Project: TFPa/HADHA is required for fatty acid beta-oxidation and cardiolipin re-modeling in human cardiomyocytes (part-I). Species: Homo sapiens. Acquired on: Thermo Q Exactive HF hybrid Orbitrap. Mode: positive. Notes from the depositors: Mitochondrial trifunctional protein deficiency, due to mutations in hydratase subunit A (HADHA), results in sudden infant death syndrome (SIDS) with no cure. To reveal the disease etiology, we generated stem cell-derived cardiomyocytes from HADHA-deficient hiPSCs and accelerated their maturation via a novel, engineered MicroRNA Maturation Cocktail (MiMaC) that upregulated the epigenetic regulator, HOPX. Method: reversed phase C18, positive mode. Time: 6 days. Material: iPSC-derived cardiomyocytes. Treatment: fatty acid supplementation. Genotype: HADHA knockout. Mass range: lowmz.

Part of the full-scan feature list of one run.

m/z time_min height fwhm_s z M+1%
186.135 5.64 4.3e5 4 - -
186.140 5.64 4.3e5 5 - -
773.614 5.64 3.3e5 3 - -
186.386 5.64 2.0e5 4 - -
657.581 5.65 3.3e5 4 - -
766.535 5.66 1.1e6 6 1 45
658.540 5.66 5.3e5 3 1 55
934.636 5.66 2.8e5 3 - -
186.400 5.66 2.6e5 4 - -
632.525 5.66 2.6e5 2 - -
214.102 5.66 6.5e5 5 - -
811.669 5.66 2.9e5 3 - -
809.586 5.66 2.3e5 3 - -
142.004 5.66 2.3e5 6 - -
766.572 5.67 2.3e6 3 1 48
186.144 5.67 9.4e5 5 - -
186.149 5.67 5.3e5 5 - -
186.395 5.67 4.2e5 4 - -
818.600 5.67 2.3e5 3 - -
822.636 5.68 2.7e6 5 1 48
783.610 5.68 2.8e5 5 - -
820.583 5.68 2.7e5 5 - -
537.395 5.68 2.4e5 4 - -
834.598 5.68 1.5e6 7 - -
180.144 5.68 1.2e6 5 - -
180.149 5.68 8.5e5 5 - -
180.395 5.68 5.5e5 5 - -
180.400 5.68 3.5e5 4 - -
125.000 5.68 2.3e5 9 - -
350.254 5.69 2.3e5 8 - -
835.602 5.71 7.9e5 7 - -
559.517 5.71 2.9e5 3 - -
540.535 5.71 5.4e5 3 - -
203.407 5.71 3.4e5 5 - -
282.279 5.71 2.9e5 3 - -
198.648 5.71 2.4e5 5 - -
611.539 5.72 2.8e5 3 - -
638.655 5.73 1.3e6 4 1 47
203.150 5.73 1.0e6 5 - -
203.156 5.73 5.8e5 6 - -
582.593 5.73 5.7e5 4 - -
203.401 5.73 5.4e5 4 - -
583.597 5.73 4.0e5 3 - -
808.623 5.73 2.7e5 4 - -
188.136 5.73 9.2e5 4 - -
515.413 5.73 8.5e5 5 1 24
801.619 5.73 7.4e5 4 - -
188.141 5.73 6.2e5 4 - -
304.211 5.73 5.0e5 6 - -
188.387 5.73 4.5e5 3 - -
772.574 5.73 3.6e5 3 - -
188.392 5.73 2.6e5 4 - -
192.648 5.73 2.5e5 4 - -
608.525 5.74 6.4e5 5 1 25
888.646 5.74 4.7e5 4 - -
731.607 5.74 3.2e5 5 - -
186.648 5.76 2.5e6 4 2 12
800.616 5.76 1.6e6 5 - -
186.653 5.76 1.5e6 4 - -
186.899 5.76 1.1e6 4 - -
186.904 5.76 7.2e5 3 - -
748.529 5.76 6.8e5 3 1 39
756.552 5.76 5.5e5 3 - -
865.576 5.76 5.3e5 5 - -
795.573 5.76 4.4e5 2 - -
783.571 5.76 4.2e5 7 - -
166.098 5.76 3.2e5 11 - -
793.591 5.76 2.9e5 6 - -
692.523 5.76 2.7e5 3 - -
772.164 5.76 2.6e5 3 - -
214.080 5.77 9.4e5 5 - -
214.074 5.77 3.9e5 10 - -
170.096 5.77 3.3e5 3 - -
228.105 5.77 3.3e5 10 - -
757.557 5.78 2.0e5 3 - -
864.572 5.79 8.2e5 5 - -
800.557 5.79 7.1e5 5 1 67
841.641 5.79 3.1e5 4 - -
338.232 5.79 3.0e5 3 - -
283.274 5.79 2.4e5 3 - -
419.315 5.79 1.9e5 3 - -
634.540 5.80 1.5e6 4 1 47
784.621 5.80 3.7e5 5 1 55
214.071 5.80 2.3e5 3 - -
214.101 5.80 6.3e5 3 - -
135.084 5.80 4.7e5 28 - -
302.144 5.80 3.6e5 5 - -
188.055 5.80 3.3e5 9 - -
381.283 5.80 3.0e5 8 - -
447.347 5.80 2.4e5 4 - -
258.098 5.80 2.3e5 6 - -
323.197 5.80 2.3e5 5 - -
436.342 5.81 7.5e5 8 1 32
732.590 5.81 6.9e5 5 1 38
847.690 5.81 6.8e5 5 1 48
860.614 5.81 5.5e5 5 1 60
639.496 5.81 4.3e5 3 1 23
698.509 5.82 8.5e5 4 1 38
818.603 5.82 1.4e6 4 1 49
639.640 5.82 1.3e6 3 1 38
756.582 5.82 6.4e5 4 1 14
792.590 5.82 4.7e5 7 - -
720.492 5.82 2.1e5 2 - -
199.152 5.82 2.1e5 4 - -
371.240 5.82 2.1e5 4 - -
187.636 5.82 2.1e5 3 - -
822.637 5.83 2.0e6 5 1 58
1126.044 5.83 1.5e6 3 1 70
685.436 5.83 1.4e6 3 1 52
736.543 5.83 1.1e6 4 1 56
707.491 5.83 9.4e5 3 - -
596.572 5.83 9.3e5 4 1 42
653.656 5.83 4.9e5 4 1 52
413.266 5.83 4.8e5 6 1 19
722.530 5.83 3.3e5 3 - -
152.047 5.83 2.7e5 7 - -
165.860 5.83 2.3e5 4 - -
1104.062 5.83 2.3e5 3 1 99
138.131 5.83 2.1e5 4 - -
210.058 5.83 2.0e5 5 - -
848.502 5.83 1.9e5 3 - -
131.163 5.84 2.0e6 3 - -
301.141 5.84 1.9e6 7 - -
187.062 5.84 5.1e5 9 - -
492.405 5.84 4.8e5 10 1 31
590.491 5.84 3.1e5 3 1 26
325.220 5.85 6.2e5 8 - -
540.535 5.85 5.8e5 4 1 40
129.102 5.85 5.3e5 27 - -
187.057 5.85 3.1e5 9 - -
236.168 5.85 8.0e5 9 - -
746.507 5.85 4.5e5 3 1 51
824.644 5.85 3.4e5 4 - -
338.342 5.85 2.0e5 6 - -
792.551 5.86 7.4e5 3 1 43
550.629 5.87 1.8e6 4 1 41
608.525 5.87 5.0e5 4 1 42
808.624 5.87 1.9e5 6 - -
794.568 5.87 1.8e6 4 1 54
781.621 5.87 8.3e5 7 - -
834.598 5.87 4.8e5 3 - -
865.651 5.87 4.6e5 8 - -
175.637 5.87 4.1e5 4 - -
561.525 5.87 3.2e5 3 - -
175.883 5.87 2.9e5 3 - -
758.606 5.88 1.2e6 5 - -
175.632 5.88 5.8e5 4 - -
192.639 5.88 2.0e5 4 - -
774.540 5.89 2.6e6 6 - -
740.559 5.89 1.1e6 5 1 59
732.553 5.89 6.5e5 4 1 46
734.605 5.89 3.8e5 4 - -
167.034 5.89 3.0e5 6 - -
203.156 5.89 2.5e5 5 - -
190.162 5.89 2.5e5 4 - -
678.543 5.89 1.1e6 4 1 40
203.150 5.89 3.6e5 4 - -
213.230 5.89 2.8e5 3 - -
214.954 5.89 2.6e5 3 - -
462.298 5.89 2.6e5 4 - -
189.911 5.90 4.7e5 5 - -
782.623 5.90 3.8e5 7 - -
190.157 5.90 3.5e5 4 - -
188.136 5.91 1.5e6 4 2 17
864.647 5.91 8.5e5 9 - -
189.906 5.91 7.7e5 5 - -
188.387 5.91 6.9e5 4 - -
160.023 5.91 4.9e5 11 - -
188.392 5.91 4.6e5 4 - -
775.543 5.91 1.3e6 6 - -
188.142 5.91 9.3e5 4 2 14
732.591 5.91 5.8e5 4 - -
611.539 5.91 5.4e5 3 1 43
484.282 5.91 3.6e5 4 - -
125.000 5.91 2.4e5 2 - -
184.073 5.92 7.7e5 12 - -
214.100 5.94 7.9e5 10 - -
214.070 5.94 3.1e5 4 - -
706.565 5.94 2.9e5 4 - -
638.655 5.94 2.5e5 4 - -
190.647 5.95 1.6e6 3 - -
190.652 5.95 1.1e6 3 - -
551.551 5.95 8.6e5 4 1 40
190.897 5.95 7.0e5 3 - -
800.555 5.95 7.0e5 4 1 49
190.903 5.95 4.9e5 3 - -
479.392 5.95 4.4e5 3 - -
750.539 5.96 7.3e5 6 1 43
774.094 5.96 2.5e5 3 - -
142.004 5.97 2.0e5 6 - -
726.542 5.98 2.1e5 3 - -
798.091 5.98 1.9e5 2 - -
833.650 5.98 2.1e6 4 1 53
807.635 5.98 4.8e5 7 1 41
202.914 5.98 2.7e5 4 - -
170.096 5.99 3.8e5 4 - -
787.101 5.99 2.3e5 3 - -
144.175 6.00 5.9e5 41 - -
214.954 6.00 1.9e5 8 - -
822.122 6.01 2.2e5 3 - -
